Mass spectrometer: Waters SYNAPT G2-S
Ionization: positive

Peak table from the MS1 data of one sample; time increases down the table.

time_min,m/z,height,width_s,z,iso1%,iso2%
4.45,142.084,6.4e2,67,-,-,-
4.47,193.050,5.1e2,39,-,-,-
4.47,203.070,5.1e2,37,-,-,-
4.47,174.088,5.0e2,21,-,-,-
4.47,614.379,4.0e2,11,-,-,-
4.49,456.238,7.6e2,47,-,-,-
4.49,658.499,7.0e2,59,-,-,-
4.49,436.174,5.8e2,33,-,-,-
4.49,493.224,5.8e2,30,-,-,-
4.49,137.058,5.4e2,17,-,-,-
4.49,342.168,4.9e2,29,-,-,-
4.49,500.475,4.7e2,29,-,-,-
4.49,125.058,4.3e2,16,-,-,-
4.51,240.060,7.0e2,39,-,-,-
4.51,109.063,6.6e2,34,-,-,-
4.51,162.089,6.1e2,43,-,-,-
4.51,373.179,6.0e2,13,-,-,-
4.51,296.127,5.7e2,6,-,-,-
4.51,348.178,5.4e2,37,-,-,-
4.51,559.234,5.0e2,47,-,-,-
4.51,577.244,5.0e2,11,-,-,-
4.51,196.094,4.8e2,15,-,-,-
4.51,151.110,4.7e2,14,-,-,-
4.51,365.137,4.1e2,9,-,-,-
4.52,635.403,5.9e2,13,-,-,-
4.52,196.076,5.7e2,60,-,-,-
4.52,363.083,4.9e2,9,-,-,-
4.54,402.224,6.6e2,32,-,-,-
4.54,376.209,5.9e2,20,-,-,-
4.54,153.088,5.3e2,25,-,-,-
4.54,246.076,4.3e2,9,-,-,-
4.54,338.140,4.3e2,9,-,-,-
4.56,488.138,9.1e2,79,-,-,-
4.56,362.193,6.9e2,7,-,-,-
4.56,415.030,6.7e2,46,-,-,-
4.56,276.086,6.7e2,8,-,-,-
4.56,340.152,5.6e2,29,-,-,-
4.56,790.575,5.0e2,12,-,-,-
4.58,353.211,1.0e3,56,-,-,-
4.58,395.188,8.6e2,74,-,-,-
4.58,621.386,8.3e2,80,-,-,-
4.58,368.179,6.9e2,9,-,-,-
4.58,507.273,6.1e2,51,-,-,-
4.58,310.197,4.7e2,8,-,-,-
4.58,781.138,4.6e2,16,-,-,-
4.58,402.214,4.4e2,8,-,-,-
4.60,288.122,7.3e2,29,-,-,-
4.60,333.186,5.7e2,14,-,-,-
4.60,236.090,4.7e2,9,-,-,-
4.60,166.105,4.1e2,11,-,-,-
4.60,181.167,4.0e2,9,-,-,-
4.60,348.215,4.0e2,17,-,-,-
4.62,688.188,8.4e2,42,-,-,-
4.62,439.213,6.0e2,24,-,-,-
4.62,231.028,5.8e2,15,-,-,-
4.62,620.426,4.6e2,13,-,-,-
4.64,345.092,5.4e2,12,-,-,-
4.64,209.078,5.3e2,9,-,-,-
4.64,122.058,5.2e2,15,-,-,-
4.64,459.301,5.1e2,23,-,-,-
4.64,429.200,4.7e2,8,-,-,-
4.64,375.064,4.4e2,17,-,-,-
4.64,459.111,4.2e2,11,-,-,-
4.64,360.213,4.1e2,10,-,-,-
4.66,307.055,9.5e2,33,-,-,-
4.66,348.066,9.4e2,10,-,-,-
4.66,517.163,6.9e2,61,-,-,-
4.66,448.128,6.3e2,41,-,-,-
4.66,400.245,5.1e2,17,-,-,-
4.67,230.136,6.7e2,59,-,-,-
4.67,486.182,5.3e2,57,-,-,-
4.67,488.502,5.3e2,33,-,-,-
4.69,494.193,1.0e3,40,-,-,-
4.69,472.114,6.0e2,18,3,71,-
4.69,296.168,5.7e2,6,-,-,-
4.69,431.119,5.6e2,4,-,-,-
4.69,479.271,4.8e2,8,-,-,-
4.69,227.179,4.3e2,7,-,-,-
4.71,433.175,6.1e2,16,-,-,-
4.71,283.172,5.7e2,11,-,-,-
4.71,371.222,5.1e2,9,-,-,-
4.71,169.047,5.0e2,12,-,-,-
4.71,418.144,4.2e2,10,-,-,-
4.72,191.035,4.7e2,8,-,-,-
4.74,387.097,8.7e2,5,-,-,-
4.74,320.070,7.5e2,48,-,-,-
4.74,100.074,6.2e2,7,-,-,-
4.74,405.163,5.5e2,7,-,-,-
4.74,597.333,4.4e2,9,-,-,-
4.76,210.050,6.1e2,18,-,-,-
4.76,175.040,5.9e2,14,-,-,-
4.76,245.080,5.3e2,23,-,-,-
4.76,277.046,5.1e2,20,-,-,-
4.76,335.335,5.1e2,7,-,-,-
4.76,679.430,4.5e2,12,-,-,-
4.76,212.162,4.4e2,9,-,-,-
4.78,416.149,1.1e3,7,-,-,-
4.78,277.100,9.5e2,38,-,-,-
4.78,764.628,7.6e2,24,-,-,-
4.78,294.140,6.5e2,16,-,-,-
4.78,314.137,6.2e2,19,-,-,-
4.78,373.179,6.0e2,28,-,-,-
4.78,242.280,4.4e2,14,-,-,-
4.78,364.207,4.3e2,4,-,-,-
4.79,247.036,8.6e2,64,-,-,-
4.79,430.148,8.1e2,14,-,-,-
4.79,537.158,5.0e2,9,-,-,-
4.81,615.199,6.2e2,48,-,-,-
4.81,176.873,4.4e2,30,-,-,-
4.81,436.230,4.4e2,22,-,-,-
4.81,415.247,4.4e2,6,-,-,-
4.81,190.141,4.1e2,22,-,-,-
4.81,210.108,4.0e2,7,-,-,-
4.83,348.066,7.6e2,14,-,-,-
4.83,384.214,6.4e2,32,-,-,-
4.83,790.577,5.1e2,13,-,-,-
4.83,239.088,4.9e2,8,-,-,-
4.83,321.126,4.7e2,14,-,-,-
4.83,196.093,4.1e2,13,-,-,-
4.83,129.100,4.0e2,11,-,-,-
4.84,454.219,5.6e2,8,-,-,-
4.84,746.550,5.5e2,16,-,-,-
4.84,356.112,4.8e2,14,-,-,-
4.87,305.113,8.4e2,19,-,-,-
4.87,316.076,7.6e2,9,-,-,-
4.87,353.127,5.0e2,16,-,-,-
4.89,402.216,5.8e2,9,-,-,-
4.89,613.378,5.5e2,7,-,-,-
4.89,253.115,5.5e2,72,-,-,-
4.89,230.136,5.2e2,15,-,-,-
4.89,238.105,5.0e2,16,-,-,-
4.89,331.115,4.2e2,13,-,-,-
4.89,371.148,4.1e2,10,-,-,-
4.91,779.140,7.2e2,53,1,79,-
4.91,688.510,6.9e2,33,-,-,-
4.91,388.076,5.5e2,17,-,-,-
4.91,331.095,5.1e2,11,-,-,-
4.91,166.105,4.4e2,9,-,-,-
4.91,291.068,4.3e2,7,-,-,-
4.92,637.294,5.3e2,8,-,-,-
4.92,355.067,5.0e2,7,-,-,-
4.92,377.321,4.4e2,12,-,-,-
4.94,325.181,5.7e2,40,-,-,-
4.94,764.634,5.6e2,8,-,-,-
4.94,413.260,5.1e2,5,-,-,-
4.94,204.100,5.0e2,6,-,-,-
4.94,247.059,4.6e2,9,-,-,-
4.94,307.126,4.0e2,13,-,-,-
4.96,401.133,8.1e2,23,-,-,-
4.96,292.114,5.0e2,6,-,-,-
4.96,371.223,4.8e2,9,-,-,-
4.98,353.132,4.4e2,13,-,-,-
4.98,300.083,4.3e2,11,-,-,-
4.99,459.080,8.5e2,57,-,-,-
4.99,276.085,4.9e2,17,-,-,-
4.99,151.111,4.5e2,15,-,-,-
5.01,489.315,5.9e2,13,-,-,-
5.01,283.092,5.6e2,6,-,-,-
5.01,305.101,5.4e2,22,-,-,-
5.01,330.169,4.7e2,17,-,-,-
5.01,209.088,3.9e2,16,-,-,-
5.03,455.139,7.9e2,25,-,-,-
5.03,387.081,7.5e2,33,-,-,-
5.03,389.391,5.9e2,38,-,-,-
5.03,308.107,5.5e2,12,-,-,-
5.03,664.450,4.8e2,14,-,-,-
5.03,368.179,4.7e2,6,-,-,-
5.03,385.287,4.6e2,12,-,-,-
5.03,180.061,4.5e2,17,-,-,-
5.03,313.102,4.5e2,9,-,-,-
5.03,376.137,4.4e2,10,-,-,-
5.03,239.088,4.3e2,10,-,-,-
5.04,764.626,8.3e2,6,-,-,-
5.04,374.120,6.1e2,35,-,-,-
5.04,333.111,5.0e2,5,-,-,-
5.04,599.226,4.4e2,15,-,-,-
5.04,159.968,4.1e2,29,-,-,-
5.06,371.108,8.4e2,16,-,-,-
5.06,401.096,5.9e2,19,-,-,-
5.06,424.194,5.5e2,18,-,-,-
5.06,321.126,5.5e2,26,-,-,-
5.06,781.135,5.5e2,7,-,-,-
5.06,437.096,4.9e2,26,-,-,-
5.06,363.366,4.4e2,18,-,-,-
5.06,484.300,4.1e2,13,-,-,-
5.06,732.536,4.1e2,25,-,-,-
5.08,470.133,9.1e2,8,-,-,-
5.08,291.064,5.8e2,16,-,-,-
5.08,196.076,5.1e2,22,-,-,-
5.08,319.055,4.4e2,13,-,-,-
5.08,169.084,4.4e2,9,-,-,-
5.08,362.193,4.3e2,11,-,-,-
5.08,394.185,4.1e2,13,-,-,-
5.10,345.072,6.6e2,15,-,-,-
5.10,388.132,5.0e2,18,-,-,-
5.11,399.244,7.9e2,69,-,-,-
5.11,389.110,6.8e2,12,-,-,-
5.11,360.142,6.2e2,17,-,-,-
5.11,394.235,5.3e2,7,-,-,-
5.11,371.029,4.9e2,55,-,-,-
